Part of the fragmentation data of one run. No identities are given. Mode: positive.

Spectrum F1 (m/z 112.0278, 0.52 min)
Mass,Relative
75.009,7.1
84.014,29.2
90.016,13.7
93.020,99.2
94.022,5.5
99.020,42.4
102.024,5.5
106.029,4.9
112.028,100.0

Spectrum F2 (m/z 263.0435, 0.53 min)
Mass,Relative
86.096,26.3
128.109,8.3
131.058,12.6
189.008,12.7
200.129,68.1
207.019,9.3
218.138,16.1
228.121,44.9
246.132,100.0
263.041,9.2

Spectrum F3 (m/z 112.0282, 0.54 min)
Mass,Relative
75.009,5.7
80.014,4.0
84.015,14.4
90.014,12.7
93.021,89.4
97.021,4.6
99.021,52.4
103.024,4.1
112.028,100.0

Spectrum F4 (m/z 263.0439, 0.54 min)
Mass,Relative
86.096,6.5
131.056,7.9
182.124,7.3
189.010,6.3
190.073,11.4
200.127,43.8
207.018,11.6
218.139,11.8
228.123,46.0
246.134,100.0

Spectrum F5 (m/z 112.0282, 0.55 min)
Mass,Relative
75.009,5.8
84.014,27.3
86.973,4.8
90.015,11.7
93.020,71.3
94.020,4.7
97.024,5.8
99.020,50.3
103.024,4.8
112.028,100.0

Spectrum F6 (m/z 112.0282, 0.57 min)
Mass,Relative
82.981,6.1
84.015,45.4
90.014,10.8
93.020,100.0
95.058,5.6
97.023,8.1
99.020,75.0
100.028,5.7
106.031,18.2
112.029,95.2

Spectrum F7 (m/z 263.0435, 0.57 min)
Mass,Relative
170.996,15.0
182.116,17.3
189.008,27.3
200.129,68.0
207.016,18.1
218.143,11.6
228.122,38.4
246.134,100.0
247.027,9.4
263.043,22.8

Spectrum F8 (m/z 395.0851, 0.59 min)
Mass,Relative
152.984,17.6
170.995,11.4
189.005,15.1
207.013,24.1
212.030,13.6
263.044,100.0
264.044,24.1
278.003,22.2
333.072,12.3
359.182,13.0

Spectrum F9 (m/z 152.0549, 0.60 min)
Mass,Relative
89.059,14.0
93.020,8.1
104.105,10.8
107.087,10.2
118.030,8.1
121.064,7.3
124.049,7.3
127.037,9.6
136.017,9.9
152.058,100.0

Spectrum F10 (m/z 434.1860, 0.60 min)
Mass,Relative
159.056,7.3
169.098,8.1
171.000,9.1
252.092,9.0
306.135,8.1
317.049,6.8
321.051,10.3
374.166,12.5
392.174,8.6
434.187,100.0

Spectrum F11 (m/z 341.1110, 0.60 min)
Mass,Relative
131.003,13.1
135.052,9.9
153.025,9.4
175.028,30.5
193.038,44.4
213.048,9.6
224.007,9.6
231.051,38.0
249.065,100.0
267.072,13.6

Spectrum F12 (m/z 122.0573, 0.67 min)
Mass,Relative
77.038,5.2
90.950,6.0
93.068,7.0
104.059,6.0
115.942,10.2
122.057,100.0

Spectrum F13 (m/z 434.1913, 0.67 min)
Mass,Relative
169.098,20.9
201.068,21.9
235.054,8.2
270.112,6.9
272.157,6.8
323.162,8.7
344.071,7.4
392.178,10.4
416.172,9.2
434.185,100.0

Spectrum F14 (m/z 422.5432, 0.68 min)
Mass,Relative
149.014,80.2
167.020,60.3
268.081,29.0
317.292,31.3
349.024,32.1
377.021,100.0
391.974,28.2
397.023,40.5
399.808,32.1
412.273,28.2

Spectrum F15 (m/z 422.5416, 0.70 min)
Mass,Relative
116.068,30.8
131.001,40.2
245.939,30.8
299.953,30.8
311.949,38.3
349.022,77.6
375.961,32.7
377.020,100.0
393.967,31.8
404.858,34.6

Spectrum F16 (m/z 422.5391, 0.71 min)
Mass,Relative
131.003,89.9
149.019,63.3
167.021,59.5
226.969,46.8
292.992,98.7
348.985,48.1
349.027,62.0
350.036,49.4
367.034,100.0
386.023,49.4

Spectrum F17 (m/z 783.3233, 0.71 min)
Mass,Relative
97.034,13.3
127.038,14.4
143.072,18.5
166.088,12.2
203.092,30.2
221.102,25.8
383.149,12.0
400.154,11.1
545.211,11.1
622.031,100.0

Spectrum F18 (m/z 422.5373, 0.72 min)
Mass,Relative
114.958,85.7
248.030,55.4
254.104,55.4
259.050,55.4
274.988,100.0
316.958,66.1
317.994,75.0
321.256,66.1
323.126,60.7
349.013,78.6

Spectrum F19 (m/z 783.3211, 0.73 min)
Mass,Relative
143.071,47.7
203.090,28.7
221.103,33.2
222.106,20.5
383.155,27.8
540.010,19.0
545.008,11.5
564.445,12.1
622.029,100.0
623.027,10.9

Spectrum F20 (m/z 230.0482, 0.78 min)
Mass,Relative
120.023,56.0
123.026,48.5
128.105,45.4
143.003,47.0
162.037,63.6
184.043,51.5
197.114,66.7
202.219,51.5
209.058,100.0
230.048,100.0

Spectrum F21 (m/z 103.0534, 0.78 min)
Mass,Relative
82.979,5.1
84.959,4.2
85.031,6.4
86.093,4.9
93.020,11.2
103.053,100.0

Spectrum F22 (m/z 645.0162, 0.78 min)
Mass,Relative
180.060,16.7
266.087,14.7
302.678,20.6
361.052,14.2
413.488,17.2
471.030,15.7
496.987,15.7
641.171,17.2
643.241,100.0
645.023,83.4

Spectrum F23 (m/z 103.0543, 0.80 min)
Mass,Relative
75.043,9.7
78.040,6.3
93.022,25.6
103.052,100.0

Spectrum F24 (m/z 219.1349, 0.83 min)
Mass,Relative
86.095,27.6
98.976,9.4
131.000,15.7
132.101,29.3
156.968,10.0
173.127,61.0
191.975,14.5
195.017,12.0
201.123,24.8
219.134,100.0

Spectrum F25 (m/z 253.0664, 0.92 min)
Mass,Relative
112.028,36.6
137.044,15.1
149.017,8.4
152.066,8.4
161.024,8.7
177.011,9.6
210.118,9.6
232.121,11.9
236.075,9.6
253.064,100.0

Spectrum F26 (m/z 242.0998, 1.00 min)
Mass,Relative
132.102,5.9
163.040,5.7
164.985,5.7
180.988,5.7
197.122,8.1
225.084,10.0
227.103,11.4
228.054,5.9
240.179,5.9
242.103,100.0

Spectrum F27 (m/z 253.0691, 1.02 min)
Mass,Relative
90.014,85.0
93.020,92.5
120.039,65.0
122.060,100.0
136.060,60.0
138.926,62.5
148.079,67.5
156.070,100.0
168.102,100.0
231.958,97.5

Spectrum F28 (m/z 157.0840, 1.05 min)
Mass,Relative
75.011,6.7
84.018,6.4
88.017,4.9
93.021,19.8
99.017,10.7
112.028,100.0
112.993,6.7
121.033,48.0
149.013,5.1
157.082,13.6

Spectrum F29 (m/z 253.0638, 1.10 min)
Mass,Relative
101.022,5.9
126.089,6.8
149.008,7.4
165.056,9.2
170.001,11.8
178.086,6.5
180.044,6.8
220.051,10.1
236.148,8.3
253.065,100.0

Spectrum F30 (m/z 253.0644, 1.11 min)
Mass,Relative
112.028,30.5
120.080,6.8
163.026,7.7
165.049,6.8
187.991,6.8
201.908,6.8
212.844,9.2
220.110,8.9
233.063,6.8
253.067,100.0

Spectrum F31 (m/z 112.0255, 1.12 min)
Mass,Relative
75.009,9.8
84.014,26.0
90.017,6.8
93.020,100.0
97.022,4.8
99.020,63.9
100.994,4.6
102.020,4.3
103.022,5.4
112.028,91.5

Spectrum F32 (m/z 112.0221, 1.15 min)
Mass,Relative
75.010,12.1
84.015,18.3
90.015,12.4
93.020,100.0
99.021,41.7
103.022,4.3
106.027,7.7

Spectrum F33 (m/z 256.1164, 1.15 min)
Mass,Relative
126.053,12.3
139.110,9.5
149.018,7.0
152.069,9.2
207.958,8.1
210.051,13.4
210.113,70.9
211.118,6.7
240.137,7.0
256.117,100.0

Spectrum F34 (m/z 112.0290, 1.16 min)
Mass,Relative
75.011,8.6
84.015,26.2
90.014,4.4
93.020,89.7
99.021,34.1
100.991,4.0
102.026,4.3
112.029,100.0

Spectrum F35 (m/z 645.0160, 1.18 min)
Mass,Relative
224.944,20.7
315.020,13.8
326.885,17.7
376.877,13.3
516.849,18.2
555.136,18.7
572.738,15.3
636.257,13.3
643.244,67.5
645.017,100.0

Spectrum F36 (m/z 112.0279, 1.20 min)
Mass,Relative
75.010,13.0
84.015,20.5
90.014,5.5
93.021,100.0
99.020,31.9
106.030,7.7
112.028,70.7

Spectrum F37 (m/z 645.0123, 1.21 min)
Mass,Relative
274.765,14.4
411.256,13.8
426.151,13.8
469.949,15.4
487.937,15.4
553.022,15.9
579.560,19.0
643.091,17.9
643.247,82.6
645.017,100.0

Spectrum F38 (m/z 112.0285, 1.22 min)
Mass,Relative
75.010,4.4
82.980,2.7
84.016,27.1
90.016,7.4
93.021,64.1
97.022,3.1
99.020,34.2
106.033,2.7
112.028,100.0

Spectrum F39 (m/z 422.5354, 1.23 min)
Mass,Relative
131.003,74.7
149.012,73.2
166.005,28.3
167.024,71.0
179.037,27.5
222.093,29.0
243.935,33.3
275.157,30.4
377.015,100.0
395.975,30.4

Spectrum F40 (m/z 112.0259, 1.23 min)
Mass,Relative
75.009,4.2
84.015,37.0
90.014,5.7
93.021,100.0
99.021,51.0
102.026,4.0
106.023,6.7
112.028,82.4

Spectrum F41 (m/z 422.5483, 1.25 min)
Mass,Relative
131.000,84.9
149.013,81.0
167.025,76.2
246.919,38.1
247.931,47.6
289.947,77.0
376.741,45.2
377.016,100.0
378.016,28.6
385.684,28.6

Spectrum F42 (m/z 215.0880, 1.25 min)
Mass,Relative
112.028,29.9
149.008,41.8
156.036,55.2
162.053,88.0
163.058,32.8
169.097,53.7
173.130,32.8
177.042,35.8
179.036,34.3
215.088,100.0

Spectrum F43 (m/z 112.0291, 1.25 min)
Mass,Relative
75.011,8.1
75.044,8.3
84.015,33.1
90.016,8.1
93.020,100.0
99.020,71.4
106.027,9.0
112.028,86.3

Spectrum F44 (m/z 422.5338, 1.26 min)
Mass,Relative
131.003,62.8
149.013,58.3
167.024,51.6
223.051,22.4
232.920,26.0
244.918,18.8
331.081,22.0
376.718,20.6
377.021,100.0
386.023,22.9

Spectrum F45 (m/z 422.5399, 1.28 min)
Mass,Relative
82.984,16.5
131.001,47.4
141.991,13.7
149.012,44.2
167.021,38.5
223.048,16.5
287.943,15.3
321.111,18.5
377.019,100.0
415.980,16.1

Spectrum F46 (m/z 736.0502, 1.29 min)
Mass,Relative
115.035,4.2
131.003,4.5
377.015,4.7
472.107,4.1
622.026,9.3
644.009,100.0
645.013,19.7

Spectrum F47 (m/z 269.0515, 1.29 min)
Mass,Relative
120.956,11.0
122.061,12.0
131.001,30.8
149.012,99.4
167.021,48.4
177.006,100.0
195.017,92.2
205.069,16.6
206.129,14.9
222.075,19.5

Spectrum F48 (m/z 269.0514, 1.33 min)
Mass,Relative
131.003,30.8
149.012,30.8
167.019,18.8
173.061,9.4
177.008,86.3
195.016,100.0
213.863,7.7
223.044,11.5
228.973,7.9
233.090,7.5

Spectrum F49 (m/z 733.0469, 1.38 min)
Mass,Relative
115.035,13.5
329.008,7.0
377.017,7.4
494.389,6.7
534.092,6.5
539.092,8.1
622.032,24.0
623.033,8.8
644.012,100.0
645.004,7.2

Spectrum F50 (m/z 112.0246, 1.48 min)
Mass,Relative
75.010,5.1
84.015,21.9
90.014,6.7
93.020,100.0
97.022,5.5
99.021,40.7
103.022,6.0
106.029,5.4

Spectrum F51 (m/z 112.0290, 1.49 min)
Mass,Relative
75.010,10.8
84.015,27.3
90.016,11.8
93.020,100.0
99.020,45.3
103.023,4.3
106.027,6.1
112.028,95.1

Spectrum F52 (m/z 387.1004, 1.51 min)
Mass,Relative
127.040,11.9
147.117,10.1
239.026,28.9
258.044,8.6
287.112,8.9
293.061,14.0
295.049,100.0
305.160,10.1
307.834,9.5
368.167,10.1

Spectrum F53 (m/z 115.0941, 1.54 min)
Mass,Relative
94.003,16.8
95.017,18.0
96.084,23.4
97.066,15.0
115.092,100.0

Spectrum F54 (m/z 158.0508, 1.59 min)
Mass,Relative
84.017,6.7
90.014,5.4
93.022,22.8
99.021,11.0
112.029,100.0
121.033,45.5
125.002,4.4
131.001,4.5
149.013,6.2

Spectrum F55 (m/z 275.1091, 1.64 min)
Mass,Relative
113.026,8.2
122.098,8.7
157.094,9.3
182.953,9.3
184.949,9.0
185.110,9.3
229.074,9.0
233.051,7.6
259.116,8.7
275.109,100.0

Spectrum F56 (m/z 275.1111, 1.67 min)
Mass,Relative
114.089,4.1
127.083,4.9
182.949,8.8
184.947,4.0
189.003,4.6
192.026,4.5
198.071,5.7
231.086,5.8
259.114,6.6
275.111,100.0

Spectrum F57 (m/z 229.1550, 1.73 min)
Mass,Relative
86.097,81.5
87.100,14.6
116.070,100.0
117.071,13.2
132.099,13.8
155.029,16.1
199.005,13.8
200.010,12.5
209.062,33.3
229.151,71.4

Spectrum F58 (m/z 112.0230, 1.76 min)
Mass,Relative
75.010,11.3
84.015,24.6
90.015,12.9
93.020,100.0
99.020,52.4
102.026,8.9

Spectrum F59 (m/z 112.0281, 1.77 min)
Mass,Relative
75.009,7.5
84.014,20.6
90.015,16.2
93.021,71.3
99.020,47.9
102.024,6.3
112.028,100.0

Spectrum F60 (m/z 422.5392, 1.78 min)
Mass,Relative
131.001,51.9
149.013,41.7
167.023,32.4
214.930,23.6
290.930,25.5
330.108,19.0
331.963,19.9
377.015,100.0
393.976,16.2
420.280,19.9

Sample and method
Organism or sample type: Homo sapiens
Mass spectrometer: maXis
Study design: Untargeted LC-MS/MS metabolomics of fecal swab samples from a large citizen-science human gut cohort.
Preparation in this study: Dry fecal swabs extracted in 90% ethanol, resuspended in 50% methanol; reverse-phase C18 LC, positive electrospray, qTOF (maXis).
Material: feces
Extract: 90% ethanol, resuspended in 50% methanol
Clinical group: healthy
Dataset: AmericanGut3K dataset
